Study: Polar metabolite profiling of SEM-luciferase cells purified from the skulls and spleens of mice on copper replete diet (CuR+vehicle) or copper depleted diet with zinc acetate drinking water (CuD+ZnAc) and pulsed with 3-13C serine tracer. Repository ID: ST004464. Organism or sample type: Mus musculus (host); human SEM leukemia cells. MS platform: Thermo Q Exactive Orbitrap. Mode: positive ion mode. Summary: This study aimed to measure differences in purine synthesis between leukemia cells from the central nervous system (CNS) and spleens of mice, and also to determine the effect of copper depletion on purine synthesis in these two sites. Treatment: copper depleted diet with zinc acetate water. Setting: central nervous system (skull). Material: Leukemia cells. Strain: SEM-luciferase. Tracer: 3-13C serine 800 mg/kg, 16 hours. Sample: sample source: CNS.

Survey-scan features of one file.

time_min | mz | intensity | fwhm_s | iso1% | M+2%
15.62 | 119.085 | 2.2e5 | 13 | - | -
15.62 | 714.694 | 2.0e5 | 9 | - | -
15.62 | 310.099 | 9.7e4 | 115 | - | -
15.62 | 294.106 | 9.6e4 | 142 | - | -
15.64 | 621.536 | 1.4e5 | 11 | - | -
15.66 | 710.045 | 4.7e5 | 65 | - | -
15.66 | 709.758 | 2.9e5 | 16 | - | -
15.67 | 712.330 | 1.1e5 | 28 | - | -
15.71 | 399.123 | 9.9e4 | 147 | - | -
15.73 | 779.487 | 1.4e5 | 9 | - | -
15.75 | 714.611 | 1.8e5 | 31 | - | -
15.87 | 119.085 | 2.5e5 | 12 | - | -
15.91 | 118.090 | 9.9e4 | 27 | - | -
15.95 | 709.615 | 1.5e5 | 41 | - | -
15.95 | 828.560 | 1.3e5 | 84 | - | -
15.97 | 116.045 | 1.2e5 | 61 | - | -
16.03 | 118.090 | 1.0e5 | 28 | - | -
16.07 | 436.317 | 1.8e5 | 77 | - | -
16.07 | 284.187 | 1.1e5 | 85 | - | -
16.09 | 383.380 | 2.1e5 | 60 | 29 | -
16.09 | 621.661 | 1.1e5 | 27 | - | -
16.09 | 708.481 | 1.1e5 | 89 | - | -
16.09 | 224.088 | 9.8e4 | 53 | - | -
16.11 | 119.085 | 2.3e5 | 14 | - | -
16.11 | 432.362 | 1.1e5 | 85 | - | -
16.11 | 415.367 | 9.9e4 | 87 | - | -
16.13 | 706.050 | 1.2e5 | 20 | - | -
16.20 | 296.034 | 3.0e5 | 80 | - | -
16.22 | 273.246 | 5.3e5 | 82 | 18 | -
16.22 | 324.203 | 3.9e5 | 85 | - | -
16.22 | 289.239 | 2.9e5 | 69 | - | -
16.22 | 617.789 | 1.1e5 | 35 | - | -
16.26 | 119.085 | 2.1e5 | 12 | - | -
16.26 | 618.165 | 1.6e5 | 16 | - | -
16.28 | 399.372 | 1.1e5 | 78 | - | -
16.30 | 431.359 | 4.1e5 | 88 | - | -
16.30 | 828.059 | 1.9e5 | 24 | - | -
16.30 | 617.914 | 1.4e5 | 36 | - | -
16.34 | 339.248 | 1.8e5 | 72 | - | -
16.34 | 621.661 | 1.4e5 | 22 | - | -
16.34 | 340.196 | 9.8e4 | 96 | - | -
16.36 | 714.777 | 1.0e5 | 13 | - | -
16.40 | 712.044 | 9.7e4 | 73 | - | -
16.46 | 712.331 | 1.8e5 | 8 | - | -
16.46 | 176.102 | 1.6e5 | 37 | - | -
16.46 | 330.250 | 1.3e5 | 91 | - | -
16.48 | 706.050 | 1.2e5 | 8 | - | -
16.52 | 127.072 | 9.9e4 | 105 | - | -
16.56 | 712.187 | 1.3e5 | 84 | - | -
16.56 | 180.894 | 9.9e4 | 152 | - | -
16.58 | 119.085 | 2.2e5 | 14 | - | -
16.71 | 119.085 | 2.1e5 | 15 | - | -
16.91 | 119.085 | 2.2e5 | 24 | - | -
